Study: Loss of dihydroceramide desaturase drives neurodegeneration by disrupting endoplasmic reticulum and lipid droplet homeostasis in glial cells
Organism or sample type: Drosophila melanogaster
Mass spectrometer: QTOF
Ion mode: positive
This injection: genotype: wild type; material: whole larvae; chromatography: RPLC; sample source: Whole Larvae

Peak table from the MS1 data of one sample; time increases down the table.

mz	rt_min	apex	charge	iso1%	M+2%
377.241	2.93	2.6e3	-	-	-
393.215	2.93	2.0e3	-	-	-
355.256	2.94	3.9e3	1	28	-
266.244	2.94	1.6e3	-	-	-
496.268	2.94	1.5e3	-	-	-
442.362	2.94	1.4e3	-	-	-
456.379	2.95	1.5e3	1	41	-
341.242	2.95	1.4e3	-	-	-
947.759	2.97	1.5e3	-	-	-
385.317	2.98	4.4e3	1	24	-
1004.336	2.98	1.5e3	1	47	-
958.029	3.01	1.9e3	-	-	-
562.152	3.01	1.6e3	-	-	-
302.305	3.01	1.5e3	-	-	-
123.053	3.01	1.3e3	-	-	-
492.308	3.02	2.7e3	1	27	-
386.265	3.02	2.6e3	-	-	-
380.183	3.03	9.7e3	1	21	-
705.428	3.03	1.5e3	-	-	-
134.045	3.04	3.5e3	-	-	-
457.295	3.04	1.8e3	1	39	-
384.311	3.05	2.3e3	-	-	-
719.445	3.05	3.7e3	1	43	25
209.190	3.05	3.0e3	-	-	-
352.210	3.05	2.5e3	-	-	-
344.242	3.06	4.0e3	-	-	-
256.264	3.06	3.4e3	-	-	-
97.076	3.06	2.9e3	-	-	-
957.938	3.06	2.1e3	-	-	-
730.149	3.06	1.3e3	-	-	-
414.297	3.07	9.1e3	-	-	-
429.332	3.07	7.7e3	1	30	-
148.061	3.07	7.5e3	1	8	-
957.665	3.07	1.8e3	-	-	-
711.478	3.07	1.7e3	1	38	-
366.226	3.07	1.6e3	-	-	-
554.186	3.07	1.5e3	-	-	-
191.180	3.07	1.5e3	-	-	-
368.184	3.07	1.4e3	-	-	-
443.348	3.08	9.5e3	1	30	10
415.314	3.08	4.7e3	1	37	-
59.060	3.08	3.2e3	-	-	-
629.510	3.08	3.0e3	1	45	-
537.317	3.08	2.2e3	1	44	-
445.292	3.08	1.8e3	-	-	-
1016.505	3.08	1.6e3	-	-	-
752.132	3.08	1.4e3	-	-	-
256.299	3.09	1.7e3	-	-	-
518.324	3.10	3.1e3	1	32	-
571.288	3.10	2.5e3	1	34	-
553.277	3.11	5.8e3	1	32	-
593.270	3.12	1.3e3	-	-	-
111.090	3.13	1.9e3	-	-	-
268.264	3.13	1.7e3	-	-	-
223.064	3.14	3.2e3	-	-	-
327.301	3.14	1.4e3	-	-	-
353.048	3.14	1.4e3	-	-	-
337.075	3.15	1.5e3	-	-	-
346.223	3.15	2.8e3	1	26	-
369.258	3.15	2.6e3	-	-	-
355.243	3.15	2.1e3	-	-	-
496.267	3.15	1.7e3	1	25	-
297.083	3.16	1.7e3	-	-	-
299.306	3.17	6.8e3	1	21	-
493.348	3.19	1.4e3	-	-	-
536.416	3.20	5.1e3	1	30	-
414.297	3.20	8.5e3	-	-	-
415.316	3.20	6.7e3	1	28	-
457.280	3.20	5.8e3	1	29	-
522.400	3.20	3.6e3	1	34	-
170.118	3.20	1.6e3	-	-	-
537.317	3.21	4.1e3	1	38	-
435.295	3.21	3.3e3	1	31	-
473.251	3.21	3.1e3	1	28	-
298.347	3.21	2.3e3	-	-	-
317.196	3.21	1.9e3	-	-	-
93.070	3.21	1.5e3	-	-	-
310.237	3.21	1.5e3	-	-	-
95.085	3.21	1.5e3	-	-	-
429.366	3.22	9.8e3	1	28	-
209.190	3.22	7.4e3	1	16	-
121.101	3.22	3.2e3	-	-	-
97.064	3.22	2.2e3	-	-	-
487.338	3.22	1.7e3	-	-	-
107.085	3.22	1.5e3	-	-	-
749.435	3.23	8.5e3	1	49	20
711.479	3.23	7.9e3	1	44	14
191.180	3.23	6.5e3	1	18	-
554.187	3.23	4.9e3	1	24	-
619.285	3.23	4.3e3	1	27	-
576.168	3.23	3.6e3	1	30	-
730.149	3.23	3.2e3	1	34	-
338.233	3.23	3.1e3	1	24	-
135.117	3.23	2.2e3	-	-	-
109.101	3.23	2.2e3	-	-	-
482.310	3.23	2.1e3	-	-	-
950.075	3.23	1.4e3	-	-	-
102.055	3.24	9.2e3	1	12	-
579.293	3.24	8.1e3	1	29	8
85.028	3.24	6.0e3	-	-	-
752.131	3.24	3.8e3	-	-	-
344.243	3.24	2.9e3	1	30	-
59.060	3.24	2.0e3	-	-	-
755.441	3.24	1.6e3	1	50	-
81.070	3.24	1.5e3	-	-	-
721.459	3.24	1.4e3	1	55	-
445.291	3.25	2.2e3	-	-	-
928.091	3.25	2.0e3	1	44	-
253.264	3.25	1.4e3	-	-	-
774.112	3.25	1.7e3	1	35	-
366.225	3.25	1.4e3	-	-	-
396.311	3.26	7.1e3	1	29	7
1053.629	3.26	1.4e3	-	-	-
522.284	3.27	1.4e3	-	-	-
316.321	3.31	2.1e3	1	28	-
877.943	3.33	1.5e3	2	54	-
518.324	3.34	6.2e3	1	29	-
528.899	3.35	2.0e3	-	-	-
244.227	3.37	1.9e3	-	-	-
1118.257	3.38	1.7e3	-	-	-
228.269	3.39	3.5e3	-	-	-
412.865	3.39	2.0e3	-	-	-
426.261	3.39	1.6e3	1	34	-
390.883	3.40	1.6e3	-	-	-
1016.419	3.40	1.5e3	-	-	-
242.284	3.40	3.0e3	1	24	-
214.921	3.40	1.6e3	-	-	-
136.062	3.40	1.6e3	-	-	-
332.331	3.41	3.7e3	1	30	-
726.842	3.41	1.9e3	-	-	-
158.961	3.43	6.6e3	-	-	-
103.955	3.44	9.9e3	-	-	-
314.305	3.44	2.8e3	1	22	-
579.293	3.46	6.2e3	1	28	-
490.291	3.47	2.3e3	-	-	-
619.285	3.47	1.5e3	1	44	-
1016.418	3.47	1.4e3	-	-	-
597.303	3.49	3.8e3	1	48	-
88.087	3.49	1.9e3	-	-	-
258.279	3.49	1.4e3	-	-	-
382.259	3.49	2.5e3	1	23	-
346.223	3.50	1.7e3	-	-	-
516.309	3.50	1.5e3	-	-	-
113.061	3.51	2.2e3	-	-	-
85.028	3.53	2.2e3	-	-	-
455.384	3.54	2.5e3	-	-	-
379.257	3.54	2.0e3	-	-	-
357.274	3.55	2.6e3	1	29	-
144.982	3.55	1.7e3	-	-	-
339.253	3.56	3.8e3	-	-	-
458.395	3.56	1.5e3	-	-	-
352.935	3.59	8.2e3	-	-	-
770.803	3.59	2.2e3	-	-	-
343.259	3.59	1.6e3	-	-	-
796.542	3.61	2.0e3	1	45	-
572.860	3.62	4.2e3	-	-	-
482.324	3.63	1.5e3	-	-	-
362.290	3.63	1.5e3	-	-	-
367.245	3.64	2.7e3	-	-	-
200.201	3.64	2.1e3	-	-	-
752.516	3.66	2.9e3	1	42	-
445.364	3.69	3.6e3	-	-	-
388.281	3.69	2.7e3	-	-	-
382.199	3.70	6.5e3	-	-	-
134.045	3.71	2.7e3	-	-	-
367.229	3.72	2.8e3	-	-	-
452.277	3.73	1.0e4	1	22	5
708.489	3.73	3.5e3	1	47	-
311.258	3.74	2.1e3	-	-	-
958.120	3.74	1.7e3	-	-	-
1016.688	3.74	1.4e3	-	-	-
374.915	3.76	5.5e3	-	-	-
98.984	3.77	3.4e3	-	-	-
368.293	3.77	2.5e3	-	-	-
340.320	3.77	1.6e3	-	-	-
267.172	3.78	3.4e3	-	-	-
418.307	3.79	5.5e3	1	32	-
532.281	3.79	1.4e3	-	-	-
258.279	3.79	8.2e3	1	20	-
516.306	3.79	4.5e3	1	24	-
664.462	3.80	4.5e3	1	44	17
105.954	3.81	5.5e3	-	-	-
123.090	3.81	2.0e3	-	-	-
946.766	3.81	1.6e3	-	-	-
468.390	3.83	1.9e3	1	39	-
748.822	3.84	2.6e3	-	-	-
878.109	3.84	2.2e3	-	-	-
369.257	3.85	3.6e3	-	-	-
497.435	3.85	2.1e3	1	42	-
483.418	3.85	1.6e3	-	-	-
620.436	3.86	5.1e3	1	41	-
370.259	3.86	3.4e3	1	29	-
924.786	3.87	1.6e3	-	-	-
395.257	3.87	1.4e3	-	-	-
392.241	3.88	2.0e3	-	-	-
512.416	3.89	1.6e3	1	52	-
550.879	3.90	4.3e3	-	-	-
111.075	3.91	1.5e3	-	-	-
576.411	3.93	6.7e3	1	32	11
402.296	3.95	9.2e3	1	26	9
